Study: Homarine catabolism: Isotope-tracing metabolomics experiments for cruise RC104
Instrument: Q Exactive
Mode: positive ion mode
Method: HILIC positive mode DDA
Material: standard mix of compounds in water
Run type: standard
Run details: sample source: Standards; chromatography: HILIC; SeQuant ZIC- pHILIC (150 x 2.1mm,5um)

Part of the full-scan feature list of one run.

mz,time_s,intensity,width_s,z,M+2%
135.1016,699,9.5e3,29,-,-
226.0341,699,7.7e3,11,-,-
112.0620,699,7.7e3,15,-,-
237.1959,699,7.5e3,8,-,-
179.0637,699,7.4e3,15,-,-
289.0756,699,6.7e3,16,-,-
292.1071,700,1.0e4,15,-,-
156.0767,701,3.1e4,26,-,-
210.0872,701,2.3e4,25,-,-
215.0887,701,1.9e4,14,-,-
170.0117,701,1.6e4,12,-,-
261.1431,701,1.2e4,19,-,-
86.0970,701,1.2e4,69,-,-
306.0872,701,8.9e3,9,-,-
133.0635,701,8.0e3,5,-,-
181.0476,703,2.6e4,51,-,-
298.0191,703,1.4e4,23,-,-
198.0873,703,9.9e3,18,-,-
114.0608,703,8.8e3,15,-,-
141.1385,703,8.6e3,11,-,-
226.0241,703,6.9e3,16,-,-
258.0392,704,3.0e4,18,-,-
249.0957,704,1.4e4,26,-,-
90.5263,704,1.3e4,50,-,-
271.1035,704,1.2e4,22,-,-
219.0103,704,1.1e4,12,-,-
156.0125,704,9.2e3,15,-,-
358.2010,704,8.5e3,11,-,-
139.0502,704,8.4e3,29,-,-
83.0177,704,7.3e3,16,-,-
342.0089,706,1.4e4,16,-,-
91.0546,706,1.3e4,29,-,-
122.0715,706,9.4e3,9,-,-
130.1339,706,7.6e3,11,-,-
200.0447,706,7.5e3,8,-,-
141.0408,707,1.8e4,19,-,-
238.9945,707,1.2e4,20,-,-
394.0064,707,9.1e3,12,-,-
649.8814,707,7.9e3,11,-,-
60.0581,708,2.3e4,15,-,-
123.3938,708,1.7e4,10,-,-
232.9902,708,1.0e4,18,-,-
155.0202,708,1.0e4,18,-,-
226.1800,708,7.4e3,19,-,-
186.9609,708,6.9e3,8,-,-
354.9772,708,6.6e3,15,-,-
62.9825,708,6.5e3,11,-,-
84.0579,710,2.8e4,38,-,-
165.0303,710,1.0e4,22,-,-
350.0168,710,1.0e4,14,-,-
107.0607,710,7.4e3,19,-,-
125.0290,710,7.1e3,12,-,-
296.0455,710,7.0e3,13,-,-
492.3237,710,6.9e3,12,-,-
112.0998,710,6.8e3,16,-,-
142.1227,710,6.6e3,14,-,-
74.0930,711,8.0e3,10,-,-
212.0880,712,2.0e4,11,-,-
189.1233,712,1.2e4,24,-,-
145.9854,712,1.2e4,39,-,-
164.9812,712,1.2e4,60,-,-
157.1699,712,9.5e3,78,-,-
171.0614,714,2.9e4,16,-,-
83.0561,714,1.5e4,41,-,-
210.0550,714,1.2e4,18,-,-
502.9147,714,9.7e3,14,-,-
193.0434,714,8.3e3,9,-,-
154.0050,714,7.6e3,12,-,-
138.0661,714,7.5e3,14,-,-
143.0396,714,7.2e3,8,-,-
60.0581,715,2.5e4,5,-,-
194.0775,715,2.1e4,17,-,-
164.6111,715,1.6e4,19,-,-
157.0641,715,1.0e4,24,-,-
164.0337,715,7.4e3,8,-,-
178.1225,716,1.7e4,130,-,-
252.0678,716,1.6e4,13,-,-
278.0802,716,1.0e4,20,-,-
208.1695,716,8.2e3,9,-,-
97.0013,716,7.5e3,22,-,-
84.0577,718,2.3e4,9,-,-
384.4025,718,1.1e4,6,-,-
316.9951,718,8.9e3,25,-,-
83.0657,719,1.6e4,41,-,-
123.0152,719,1.2e4,47,-,-
162.0195,719,1.2e4,28,-,-
260.0373,719,1.0e4,30,-,-
158.1540,719,9.6e3,21,-,-
114.1046,719,8.5e3,11,-,-
128.0707,720,3.0e4,20,-,-
82.0657,720,2.1e4,10,-,-
123.0655,720,1.4e4,44,-,-
185.0770,720,9.1e3,40,-,-
165.0120,720,8.7e3,24,-,-
158.9860,721,2.4e4,210,-,-
418.9516,721,1.4e4,11,-,-
331.0107,721,1.0e4,18,-,-
503.9109,721,9.8e3,26,-,-
243.2066,721,9.2e3,36,-,-
324.2166,721,9.0e3,11,-,-
374.9618,721,8.4e3,14,-,-
68.0502,723,3.0e4,14,-,-
60.0581,723,2.5e4,9,-,-
203.0334,723,2.1e4,10,-,-
241.0490,723,1.8e4,30,-,-
81.5211,723,1.4e4,40,-,-
98.0717,723,1.3e4,86,-,-
226.0730,723,1.1e4,19,-,-
375.1158,723,1.1e4,18,-,-
94.0516,723,1.1e4,17,-,-
73.0403,723,7.9e3,13,-,-
142.0334,724,2.8e4,24,-,-
320.1091,724,2.2e4,42,-,-
142.0018,724,1.8e4,131,-,-
319.1133,724,1.7e4,17,-,-
261.1431,724,1.4e4,31,-,-
123.1123,724,1.2e4,38,-,-
188.0916,724,9.4e3,16,-,-
164.1774,724,8.2e3,19,-,-
95.0859,724,7.6e3,13,-,-
84.0578,725,2.5e4,7,-,-
137.9802,725,2.2e4,28,-,-
103.0870,725,1.4e4,9,-,-
91.0547,725,1.3e4,33,-,-
208.0735,725,1.2e4,80,-,-
261.0330,725,1.2e4,9,-,-
227.0694,725,1.1e4,19,-,-
74.1011,725,9.7e3,44,-,-
83.0177,725,9.4e3,11,-,-
350.0680,725,8.1e3,10,-,-
219.9891,725,7.5e3,7,-,-
146.1505,726,1.8e4,20,-,-
306.0782,726,1.4e4,15,-,-
255.0285,726,1.1e4,12,-,-
146.0913,726,9.9e3,22,-,-
142.1226,726,9.0e3,8,-,-
163.0748,726,8.7e3,9,-,-
186.1851,726,8.6e3,20,-,-
266.0984,728,1.9e4,18,-,-
201.0012,728,1.7e4,14,-,-
216.0953,728,1.6e4,41,-,-
198.0372,728,1.4e4,16,-,-
99.0557,728,1.1e4,12,-,-
145.0688,729,2.3e4,12,-,-
359.1382,729,1.8e4,36,-,-
142.0479,729,1.7e4,42,-,-
172.1524,729,1.4e4,21,-,-
280.9986,729,1.3e4,40,-,-
164.0279,729,1.1e4,144,-,-
200.0446,729,1.1e4,39,-,-
236.0738,729,1.0e4,40,-,-
179.0649,729,8.6e3,16,-,-
536.1649,729,7.8e3,14,-,-
296.0452,729,7.7e3,12,-,-
75.0941,729,7.4e3,8,-,-
86.0970,731,3.0e4,30,-,-
60.0581,731,3.0e4,12,-,-
146.5752,731,2.8e4,18,-,-
199.1804,731,1.6e4,24,-,-
123.3940,731,1.6e4,10,-,-
111.0555,731,1.3e4,78,-,-
141.0064,731,1.2e4,43,-,-
88.1126,731,1.0e4,37,-,-
289.0001,731,6.8e3,9,-,-
180.0728,732,2.5e4,8,-,-
146.0854,732,2.0e4,20,-,-
83.0381,732,1.5e4,52,-,-
228.2320,732,1.4e4,43,-,-
308.9901,732,1.2e4,49,-,-
122.9686,732,1.0e4,22,-,-
346.9499,732,8.5e3,9,-,-
122.6883,733,2.9e4,12,-,-
438.9974,733,2.4e4,37,-,-
84.0578,733,2.2e4,7,-,-
215.0889,733,2.0e4,20,-,-
167.0613,733,1.9e4,81,-,-
163.5249,733,1.9e4,73,-,-
212.0739,733,1.3e4,17,-,-
311.9660,733,1.3e4,53,-,-
415.9812,733,1.1e4,13,-,-
228.0187,733,1.1e4,42,-,-
61.0485,733,1.0e4,23,-,-
290.2686,733,1.0e4,30,-,-
319.1142,734,1.8e4,20,-,-
332.5614,734,1.7e4,15,-,-
269.9738,734,1.4e4,33,-,-
343.5463,734,1.2e4,5,-,-
183.1603,734,8.9e3,15,-,-
165.0120,734,7.5e3,10,-,-
115.0597,736,3.1e4,36,-,-
99.9877,736,1.5e4,32,-,-
234.1851,736,1.1e4,13,-,-
97.0013,736,1.1e4,32,-,-
273.1265,736,1.0e4,54,-,-
524.8967,736,9.7e3,20,-,-
181.0476,737,2.8e4,30,-,-
543.9410,737,1.4e4,42,-,-
94.0513,737,1.1e4,16,-,-
145.9527,737,1.1e4,7,-,-
72.0852,737,8.1e3,10,-,-
146.1496,738,2.3e4,23,-,-
146.0845,738,1.9e4,23,-,-
647.8832,738,1.8e4,33,-,-
223.0208,738,1.5e4,46,-,-
127.0866,738,1.2e4,187,-,-
642.8876,738,1.0e4,18,-,-
416.9778,738,8.8e3,12,-,-
74.0341,738,8.5e3,9,-,-
215.0890,740,1.7e4,38,-,-
123.0654,740,1.5e4,57,-,-
191.0664,740,1.4e4,11,-,-
139.0281,740,1.2e4,19,-,-
394.0064,740,1.2e4,135,-,-
316.9953,740,1.1e4,22,-,-
139.9878,740,1.1e4,20,-,-
184.0373,740,1.0e4,29,-,-
242.2224,740,9.3e3,19,-,-
665.1187,741,2.0e4,14,-,-
146.2105,741,1.4e4,24,-,-
315.9986,741,1.4e4,46,-,-
178.0825,742,2.3e4,56,-,-
81.5211,742,1.3e4,7,-,-
71.0691,742,1.1e4,34,-,-
164.1055,742,1.1e4,117,-,-
74.0929,742,8.8e3,31,-,-
99.0557,742,8.8e3,23,-,-
498.9143,742,8.2e3,15,-,-
352.2591,742,7.0e3,11,-,-
142.1226,744,1.1e4,27,-,-
219.9892,744,1.1e4,54,-,-
75.0941,744,8.4e3,16,-,-
159.0155,744,7.7e3,11,-,-
123.3939,745,1.9e4,22,-,-
135.1016,745,1.2e4,12,-,-
330.9750,745,1.1e4,19,-,-
280.0018,745,9.3e3,54,-,-
164.0337,746,9.2e3,29,-,-
286.2123,746,9.0e3,33,-,-
225.9840,746,7.9e3,19,-,-
350.0164,746,7.0e3,12,-,-
368.9575,748,1.3e4,23,-,-
236.0167,749,2.7e4,18,-,-
190.0475,749,1.7e4,16,-,-
165.1465,749,1.3e4,35,-,-
175.1229,749,8.7e3,23,-,-
88.0892,749,8.4e3,8,-,-
154.9477,749,8.1e3,17,-,-
113.0712,749,8.0e3,14,-,-
88.1126,751,1.2e4,46,-,-
133.0634,751,1.1e4,30,-,-
187.1262,751,9.9e3,14,-,-
517.8910,751,9.3e3,18,-,-
294.9786,751,8.1e3,11,-,-
98.0604,751,8.0e3,11,-,-
355.3679,751,7.4e3,16,-,-
123.0156,752,1.6e4,45,-,-
345.9413,752,1.3e4,16,-,-
415.9812,752,8.1e3,44,-,-
165.0120,752,7.6e3,11,-,-
358.0037,754,1.6e4,15,-,-
314.0138,754,1.4e4,22,-,-
130.9328,754,1.2e4,18,-,-
254.9894,754,7.6e3,11,-,-
358.2010,754,7.4e3,12,-,-
134.0964,754,6.6e3,10,-,-
138.0549,755,2.7e4,18,-,-
233.0075,755,2.4e4,11,-,-
240.0142,755,1.0e4,7,-,-
646.0349,755,9.3e3,8,-,-
304.2479,755,8.8e3,16,-,-
524.8967,755,7.2e3,18,-,-
204.0867,756,1.9e4,14,-,-
96.0448,756,1.2e4,44,-,-
99.5315,756,8.9e3,15,-,-
186.1851,756,8.3e3,19,-,-
186.0761,756,8.2e3,10,-,-
153.0505,756,8.0e3,16,-,-
179.0637,756,7.8e3,9,-,-
164.6114,757,1.5e4,29,-,-
158.1539,757,1.1e4,20,-,-
83.0177,757,1.1e4,41,-,-
131.0815,757,8.2e3,14,-,-
290.0114,759,1.2e4,14,-,-
211.1076,759,7.7e3,12,-,-
199.0125,759,7.5e3,26,-,-
145.9342,759,7.2e3,19,-,-
256.2632,760,1.1e4,91,-,-
147.0077,760,8.8e3,37,-,-
649.8811,760,8.6e3,34,-,-
141.0676,760,6.7e3,14,-,-
112.0759,761,9.8e3,29,-,-
114.1046,761,9.7e3,29,-,-
289.0000,761,9.4e3,29,-,-
353.9808,761,8.9e3,77,-,-
319.1145,763,1.7e4,27,-,-
203.0066,763,1.3e4,18,-,-
237.0007,763,1.1e4,31,-,-
208.1695,763,1.1e4,25,-,-
128.0707,763,7.2e3,14,-,-
60.0581,764,2.3e4,14,-,-
275.0274,764,2.1e4,17,-,-
396.3944,764,1.0e4,36,-,-
142.0478,766,1.5e4,23,-,-
273.1264,766,1.1e4,20,-,-
289.9841,766,9.1e3,29,-,-
285.9889,766,7.3e3,29,-,-
302.0652,767,1.3e4,12,-,-
290.2687,767,9.3e3,14,-,-
229.9497,767,8.8e3,8,-,-
139.0502,767,7.7e3,12,-,-
499.9516,767,7.3e3,10,-,-
107.0607,768,1.7e4,32,-,-
234.0011,768,9.1e3,17,-,-
184.1807,768,7.1e3,10,-,-
77.0392,768,6.9e3,11,-,-
60.0581,770,2.1e4,14,-,-
135.0553,770,1.8e4,17,-,-
266.9705,770,1.5e4,25,-,-
91.5428,770,1.0e4,14,-,-
104.0494,770,7.0e3,11,-,-
112.0396,771,2.2e4,17,-,-
117.0449,771,1.4e4,31,-,-
422.0963,771,1.1e4,14,-,-
365.1051,771,1.1e4,16,-,-
308.9902,771,1.0e4,39,-,-
176.0375,773,2.2e4,20,-,-
304.9928,773,1.3e4,52,-,-
202.0398,773,1.2e4,25,-,-
99.5315,773,7.1e3,7,-,-
186.1850,773,6.9e3,11,-,-
185.0556,774,2.8e4,27,-,-
349.0547,774,2.7e4,29,-,-
311.9954,774,1.7e4,25,-,-
272.0514,774,1.4e4,27,-,-
503.9109,774,1.2e4,132,-,-
304.2481,774,7.3e3,16,-,-
140.0342,775,1.6e4,18,-,-
123.0149,775,1.6e4,65,-,-
159.0303,775,1.1e4,113,-,-
117.0661,775,8.9e3,35,-,-
104.0372,775,7.5e3,10,-,-
136.9708,775,7.4e3,13,-,-
192.0617,775,7.2e3,11,-,-
142.0479,777,1.6e4,24,-,-
289.0322,777,1.5e4,32,-,-
114.9555,777,1.3e4,17,-,-
558.9172,777,1.2e4,25,-,-
61.0485,777,1.0e4,64,-,-
663.8606,777,7.5e3,40,-,-
194.0774,777,7.4e3,9,-,-
295.9779,777,6.5e3,10,-,-
247.0024,778,2.2e4,21,-,-
544.9377,778,1.4e4,176,-,-
324.2165,778,1.2e4,9,-,-
241.9987,778,1.0e4,10,-,-
454.9602,778,8.9e3,36,-,-
324.0058,778,8.3e3,7,-,-
164.9812,778,7.0e3,13,-,-
354.9773,778,6.9e3,10,-,-
649.8818,780,1.3e4,22,-,-
280.9986,780,1.1e4,42,-,-
103.5513,780,9.9e3,32,-,-
131.0815,780,7.7e3,24,-,-
310.0256,780,7.6e3,18,-,-
497.9180,781,1.3e4,38,-,-
418.9516,781,1.2e4,52,-,-
225.0373,781,9.7e3,142,-,-
97.0013,781,9.7e3,12,-,-
158.0964,781,9.5e3,12,-,-
453.9983,782,1.2e4,18,-,-
212.0739,782,1.1e4,25,-,-
125.0470,784,1.5e4,98,-,-
243.0163,784,1.3e4,86,-,-
319.1151,784,1.2e4,11,-,-
384.4025,784,1.1e4,14,-,-
134.0964,784,1.0e4,26,-,-
104.0495,784,9.8e3,8,-,-
642.8873,784,7.5e3,7,-,-
242.2225,784,6.9e3,17,-,-
115.0588,785,3.2e4,17,-,-
331.0105,785,1.5e4,22,-,-
101.0533,785,1.0e4,12,-,-
127.0173,785,7.9e3,11,-,-
248.0529,786,2.0e4,15,-,-
436.3418,786,1.3e4,25,-,-
343.2952,786,1.2e4,133,-,-
141.0064,786,1.2e4,18,-,-
352.2592,786,1.1e4,26,-,-
234.1851,786,1.1e4,44,-,-
113.0712,786,1.0e4,11,-,-
236.0738,786,9.9e3,36,-,-
215.0880,788,1.8e4,7,-,-
213.0158,788,1.7e4,15,-,-
123.0153,788,1.3e4,29,-,-
159.0155,788,1.1e4,22,-,-
286.9853,788,9.7e3,29,-,-
329.9640,788,8.5e3,18,-,-
228.0188,788,7.5e3,17,-,-
126.0205,788,7.1e3,14,-,-
253.9521,788,6.7e3,12,-,-
